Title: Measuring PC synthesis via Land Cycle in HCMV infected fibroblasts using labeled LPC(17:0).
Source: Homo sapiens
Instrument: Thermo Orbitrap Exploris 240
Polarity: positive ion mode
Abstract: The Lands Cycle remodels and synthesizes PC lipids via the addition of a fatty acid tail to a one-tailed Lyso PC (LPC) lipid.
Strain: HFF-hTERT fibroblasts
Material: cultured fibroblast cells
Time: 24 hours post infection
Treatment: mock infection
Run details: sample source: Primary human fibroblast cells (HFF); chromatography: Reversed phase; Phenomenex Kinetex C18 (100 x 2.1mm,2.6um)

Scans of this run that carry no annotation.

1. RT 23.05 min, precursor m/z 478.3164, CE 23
202.0777 100
144.0051 21
112.9325 21
445.4472 21
289.0299 20
292.2492 18

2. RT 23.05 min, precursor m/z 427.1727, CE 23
427.1712 100
202.0779 98
354.7013 16
70.0444 16
109.0504 15
203.0820 15
61.9133 14
100.8830 13

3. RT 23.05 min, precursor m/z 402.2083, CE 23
202.0778 100
294.7903 30
58.9955 29
315.2050 27
92.1250 26
379.7325 25
302.1897 25

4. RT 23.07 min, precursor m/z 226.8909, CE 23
202.0895 100
226.8901 72
183.9030 49
73.9535 46

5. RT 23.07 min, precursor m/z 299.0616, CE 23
202.0894 100
299.0599 66
164.9062 61
125.9033 54
262.2851 53

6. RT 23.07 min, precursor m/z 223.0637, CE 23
223.0636 100
63.9279 22
178.8709 19

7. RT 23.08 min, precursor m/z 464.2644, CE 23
177.0397 100
267.7482 99
446.0966 98
105.9367 83
353.4156 82
150.9855 81
259.1420 78
58.0741 76

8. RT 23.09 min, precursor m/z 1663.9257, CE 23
1219.5543 100
1261.7645 99
357.2639 99
170.9479 91
195.4317 90
687.6042 88
179.3849 87
558.2416 87
279.0684 84
187.9521 84
967.8077 81
455.9297 81

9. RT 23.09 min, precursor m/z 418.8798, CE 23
378.9877 100
97.9648 92
105.0431 91
76.9998 89

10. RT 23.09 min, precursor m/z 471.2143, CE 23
471.2142 100
324.0675 16
384.2840 15
324.9006 15
214.0801 14
404.2294 14
318.7435 14
140.0996 13
58.9047 13
270.7053 13
68.8861 13
313.2076 13
232.9812 13

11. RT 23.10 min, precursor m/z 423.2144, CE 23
423.2142 100
202.0896 13
120.0935 7
69.0779 7
312.2015 7
340.9549 6
76.0103 6
97.9216 6
63.8861 5

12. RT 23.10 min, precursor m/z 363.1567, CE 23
363.1584 100
88.9783 17
66.9620 16
122.9871 16
279.7405 14
245.8819 14

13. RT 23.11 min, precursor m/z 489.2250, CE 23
489.2255 100
265.7891 5
117.9296 5
121.8718 5
90.0920 5
262.8532 4

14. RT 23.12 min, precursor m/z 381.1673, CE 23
381.1671 100
202.0895 10
51.9275 5
131.0450 5
155.9271 5

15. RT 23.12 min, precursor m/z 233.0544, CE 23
233.0537 100
203.1794 19
86.0659 16
159.1924 16

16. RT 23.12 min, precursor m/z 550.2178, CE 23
202.0660 100
260.0345 59
438.2601 56
470.1700 54
407.1830 52
416.8277 47

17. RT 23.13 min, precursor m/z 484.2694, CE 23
484.2741 100
228.9595 44
51.9637 41
461.7909 39
465.2363 38
135.0819 37
63.9007 36
231.8982 35
138.1035 35

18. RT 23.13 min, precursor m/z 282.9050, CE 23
196.1307 100
80.0791 90
96.9738 85
153.1092 82

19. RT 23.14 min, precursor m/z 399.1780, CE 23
399.1775 100
151.0177 2
349.4008 2
60.0084 2
96.1130 2
389.9299 2
169.2100 2
393.2134 1

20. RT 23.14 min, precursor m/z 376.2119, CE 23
139.0260 100
148.6695 90
104.2289 83
91.5987 82
190.6315 81
63.6101 79

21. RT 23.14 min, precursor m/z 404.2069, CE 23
178.7240 100
169.6658 98
217.3220 95
166.2964 95
64.5538 94
87.8325 89
85.4004 89
144.1994 85
71.6737 84
97.7387 84

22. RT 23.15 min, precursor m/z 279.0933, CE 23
279.0932 100
108.0864 6
50.0045 5
237.8400 5

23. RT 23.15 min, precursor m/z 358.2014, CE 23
228.9666 100
107.9746 94
153.9305 92
146.9657 90
358.2018 90
285.0163 85

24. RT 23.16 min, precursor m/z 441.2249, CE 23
441.2245 100
228.9699 6
247.9174 3
69.0853 3
247.9999 3
104.8989 3
184.8187 3
177.8282 3
67.0054 3

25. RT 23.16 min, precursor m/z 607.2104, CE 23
390.9269 100
449.7500 94
374.7283 92
559.0324 90
210.1501 90

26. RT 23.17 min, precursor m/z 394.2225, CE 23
228.9643 100
81.1174 96
139.8671 86

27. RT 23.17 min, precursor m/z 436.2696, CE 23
228.9693 100
201.2218 59
248.1887 58
164.9209 55

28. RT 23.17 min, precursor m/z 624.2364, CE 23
511.1643 100
166.1041 93
251.8509 92
239.8230 80
220.8558 80

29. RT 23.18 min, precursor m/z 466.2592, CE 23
202.0896 100
228.9708 55
433.9201 54
437.2879 52

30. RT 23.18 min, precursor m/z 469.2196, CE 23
469.2199 100
202.0895 31
188.1592 18
261.0385 17
303.1570 16

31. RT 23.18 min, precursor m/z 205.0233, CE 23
205.0227 100
55.5468 16
82.6912 15
167.4892 15
73.2703 14
77.1528 14
115.4783 14
81.6798 14
47.7238 13
73.1940 13
92.4630 13

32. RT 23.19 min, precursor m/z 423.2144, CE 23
202.0896 100
395.2818 68
88.9783 67
257.0083 64
246.8474 62
405.3160 54
377.2186 54

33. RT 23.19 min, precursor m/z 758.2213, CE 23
299.0616 100
429.0881 53
503.1076 49
355.0696 38
415.0372 35
359.0277 31
281.0511 26
239.0957 15
221.0848 14
149.0449 11
225.0434 8
202.0894 6
341.0186 6
489.0578 6

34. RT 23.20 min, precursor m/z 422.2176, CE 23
88.9784 100
283.9699 61
388.3579 59
149.0001 58
68.0058 58
117.0071 54
132.0215 54

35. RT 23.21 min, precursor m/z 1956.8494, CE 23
202.0891 100
1050.0121 62
625.8901 59
1614.3273 58
740.2170 58
219.5182 56

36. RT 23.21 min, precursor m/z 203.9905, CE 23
203.9906 100
99.9198 17
150.9332 16

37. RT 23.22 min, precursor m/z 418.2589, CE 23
88.9781 100
228.9633 71
72.0961 64
105.9651 63
326.1198 62
201.0896 59
103.9279 58
130.8304 54

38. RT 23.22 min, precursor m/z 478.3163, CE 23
64.9216 100
228.0491 86
295.0782 84
419.0996 76
416.7372 75
110.9479 74

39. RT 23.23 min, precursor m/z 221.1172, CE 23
221.1173 100
90.9766 31
106.0634 6

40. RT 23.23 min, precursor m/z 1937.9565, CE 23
202.0894 100
161.6179 59
342.3453 59
1176.2567 57
573.0486 56
1817.3607 56
156.2011 53
260.8104 51
192.0858 50
233.4934 49
152.2676 47

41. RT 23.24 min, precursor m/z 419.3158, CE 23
228.9642 100
276.9365 96
78.0989 94
350.8250 90
80.8827 89

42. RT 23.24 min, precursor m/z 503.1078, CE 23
415.0365 100
299.0615 79
281.0515 43
439.2050 37
53.9626 33
94.8673 31
231.2056 31
154.0234 28
95.0692 27
116.1180 27

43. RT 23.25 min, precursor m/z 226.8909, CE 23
226.8911 100
202.0894 96
83.9311 59
135.9779 56
51.9845 55
82.0337 52
196.0427 52

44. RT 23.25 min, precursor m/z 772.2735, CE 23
228.9627 100
80.9479 63
130.0931 47
124.8649 45

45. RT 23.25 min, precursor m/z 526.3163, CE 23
462.0961 100
89.8829 97
508.1079 93
95.9411 89
109.9848 83

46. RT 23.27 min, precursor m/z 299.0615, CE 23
225.1284 100
206.3796 62
170.5246 60
154.7972 59
68.2855 59
220.4079 58
266.4294 56
61.7366 53
80.1347 51

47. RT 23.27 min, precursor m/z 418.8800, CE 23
124.1505 100
159.1774 90
274.3055 88
141.8348 74

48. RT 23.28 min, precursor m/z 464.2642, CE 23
312.3751 100
305.6868 88
161.2070 84
381.8746 82
420.4111 81
107.1448 76

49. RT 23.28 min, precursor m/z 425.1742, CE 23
202.0773 100
425.1739 75
276.9564 20
104.1159 19
184.1853 18
208.9694 18
229.2761 17

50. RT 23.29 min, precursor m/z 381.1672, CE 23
381.1672 100
202.0781 21
228.9703 5
85.9744 5
72.9772 5
152.1373 4

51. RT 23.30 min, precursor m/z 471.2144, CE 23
471.2140 100
202.0777 98
228.9632 22
207.8956 21
369.9156 19
61.9186 19
60.9488 17
140.1505 17
364.8885 17

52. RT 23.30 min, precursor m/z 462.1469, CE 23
202.0777 100
115.0455 16
394.2609 16
82.8894 16
55.9235 15
304.2388 15
203.0819 15
90.9337 15
215.9307 13
95.9870 12

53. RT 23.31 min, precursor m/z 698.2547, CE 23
202.0775 100
369.1228 16
618.5253 16
375.2787 15
78.8995 15
310.8958 14
624.3167 14
454.1502 14
187.9440 13

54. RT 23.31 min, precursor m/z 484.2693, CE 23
202.0779 100
484.2738 73
165.0718 26
82.1062 24
157.0498 22

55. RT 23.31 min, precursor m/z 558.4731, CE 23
137.1401 100
487.8688 96
265.9816 91
527.0139 84
372.9370 81
148.0976 75

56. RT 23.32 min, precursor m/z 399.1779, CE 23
399.1777 100
202.0778 14
133.8484 2
51.0821 2
375.9469 2
233.7576 2

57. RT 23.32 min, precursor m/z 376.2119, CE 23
202.0776 100
203.8316 18
299.2124 17
75.9083 17
57.0149 16
196.8195 16
271.0188 15
51.0048 15
63.8990 15

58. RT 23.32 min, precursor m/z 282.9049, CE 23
202.0776 100
115.9929 16
121.8985 15
279.9203 15
203.1982 14
98.0562 13
124.0017 13
203.2605 13
103.9555 12

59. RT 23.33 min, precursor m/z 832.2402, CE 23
355.0702 100
299.0620 36
239.0951 23
221.0846 21
281.0528 17
415.0366 12
503.1085 12
359.0292 10
232.8463 9
619.1037 9
130.0840 9
107.9673 8
638.8171 8

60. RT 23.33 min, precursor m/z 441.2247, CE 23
441.2243 100
126.9400 3
159.0037 3
70.9107 3
229.1391 3
437.4360 3
84.0359 3
426.1151 3

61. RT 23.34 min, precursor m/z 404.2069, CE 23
133.0923 100
154.0012 96
130.9308 94
55.0215 85

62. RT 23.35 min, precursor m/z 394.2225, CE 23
240.9325 100
89.0352 91
228.9583 84

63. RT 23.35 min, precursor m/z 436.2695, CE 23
228.9681 100
243.7803 78
216.2553 73
190.1822 73
315.6959 67
58.8998 65

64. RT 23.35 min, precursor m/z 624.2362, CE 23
388.0242 100
81.8930 92
404.3813 82
121.0055 79

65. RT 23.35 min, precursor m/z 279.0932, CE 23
279.0931 100
88.9783 8
165.1435 5
68.9658 5

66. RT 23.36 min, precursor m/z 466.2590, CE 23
430.4981 100
181.7791 90
102.7596 86
143.2156 85
127.8233 83
162.3160 81
58.9729 81
151.4200 76
60.2713 74
112.8012 70
51.1396 70
56.7784 68

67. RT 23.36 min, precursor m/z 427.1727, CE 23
427.1733 100
414.3033 36
140.1319 33
203.8710 30
408.1927 29
86.0536 29

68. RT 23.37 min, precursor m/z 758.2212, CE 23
299.0615 100
429.0889 48
503.1072 48
355.0702 47
359.0285 39
281.0510 33
415.0363 33
239.0956 16
758.2206 12
225.0436 10
341.0186 9
221.0845 8
167.0549 7
518.8633 5

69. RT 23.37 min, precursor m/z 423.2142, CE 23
423.2140 100
202.0894 9
382.2340 5
404.9150 5
410.3080 5
85.0572 5
271.8963 5
203.9006 5

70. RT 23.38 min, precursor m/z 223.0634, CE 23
223.0634 100
127.0800 32
220.9303 30
110.9929 30

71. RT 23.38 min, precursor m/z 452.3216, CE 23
202.0896 100
274.1216 51
102.9779 49
397.9415 49
76.0135 47
306.2873 47
281.0036 46

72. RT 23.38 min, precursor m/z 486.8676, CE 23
335.1797 100
62.0548 91
238.8029 87
190.0298 85
194.0488 83
57.9939 77
307.9735 75

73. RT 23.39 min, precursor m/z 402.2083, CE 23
202.0895 100
198.0586 57
77.0481 54
184.0217 51
140.8443 51

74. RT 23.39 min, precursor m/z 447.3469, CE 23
228.9671 100
321.1363 92
359.2899 77
61.9421 75
348.2128 71

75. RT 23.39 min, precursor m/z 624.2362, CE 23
202.0895 100
124.8703 87
552.5035 75
529.8412 71
176.7866 70
83.9577 63
327.0692 62
88.9778 60
355.0012 59
401.9324 58
79.0106 55
242.7385 55

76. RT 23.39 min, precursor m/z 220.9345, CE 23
90.9767 100
202.0895 41
144.0188 26
143.0506 25
196.1481 24
87.0257 23
122.1476 23

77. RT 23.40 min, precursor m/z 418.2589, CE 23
202.0895 100
248.0578 60
205.9649 54
99.9742 54
333.8727 53
346.9733 52
77.9607 51

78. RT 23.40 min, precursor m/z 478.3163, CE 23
56.0773 100
229.0791 93
260.9300 84
341.7470 81
266.9922 76

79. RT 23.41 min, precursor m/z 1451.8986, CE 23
228.9657 100
1315.5865 29
684.4147 27
395.0173 22
247.8000 22
301.1765 22
561.3313 22

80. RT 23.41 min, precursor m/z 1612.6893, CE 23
465.6858 100
313.3931 97
919.5540 95
175.5818 93
802.9981 92
253.4900 91
724.0545 89
234.8344 87
154.1977 86
340.8340 85
236.6794 85
296.3898 83

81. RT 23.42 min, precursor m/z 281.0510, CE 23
281.0512 100
230.2755 69
188.8433 65
106.0108 62
83.8829 59

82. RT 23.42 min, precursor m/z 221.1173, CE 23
221.1171 100
90.9766 29
102.0620 6
113.1186 6
165.0541 6
115.9673 6
193.1015 5
196.2037 5
160.8416 5

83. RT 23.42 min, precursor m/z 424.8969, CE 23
271.7273 100
358.3218 97
301.3090 93
75.0938 89
114.0526 86
119.8567 85

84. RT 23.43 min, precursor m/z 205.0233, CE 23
205.0231 100
202.0895 22
88.9784 16
128.1002 12
139.8720 10

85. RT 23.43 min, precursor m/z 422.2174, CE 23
228.9708 100
88.9785 81
402.6586 73
53.8922 70
222.2830 69
80.9225 67
173.8395 64

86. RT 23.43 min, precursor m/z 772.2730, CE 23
135.2216 100
151.8777 86
234.4819 79
484.9940 79
158.7230 74

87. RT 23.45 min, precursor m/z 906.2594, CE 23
228.9640 100
512.5991 86
463.4604 78
123.1449 76
196.8873 74
140.1623 73
108.9265 72
254.9734 71

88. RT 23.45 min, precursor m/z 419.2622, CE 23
411.2314 100
56.6501 95
124.9046 93
52.1627 92
100.2024 91
78.3421 91
123.5401 90
69.1955 89
112.6682 87
68.0703 86
83.4919 83
51.7731 82
74.6208 78
72.1536 73

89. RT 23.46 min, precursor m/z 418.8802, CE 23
175.5284 100
228.9674 100
87.7791 97
55.5739 96
56.2303 93
80.0206 89

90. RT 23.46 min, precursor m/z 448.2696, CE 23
202.0894 100
141.1569 58
397.8995 58
73.9081 55

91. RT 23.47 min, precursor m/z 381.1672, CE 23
381.1666 100
228.9642 10
127.2922 5
118.2611 5
303.2934 4
79.1498 4
85.6726 4
78.3498 4
69.8734 4
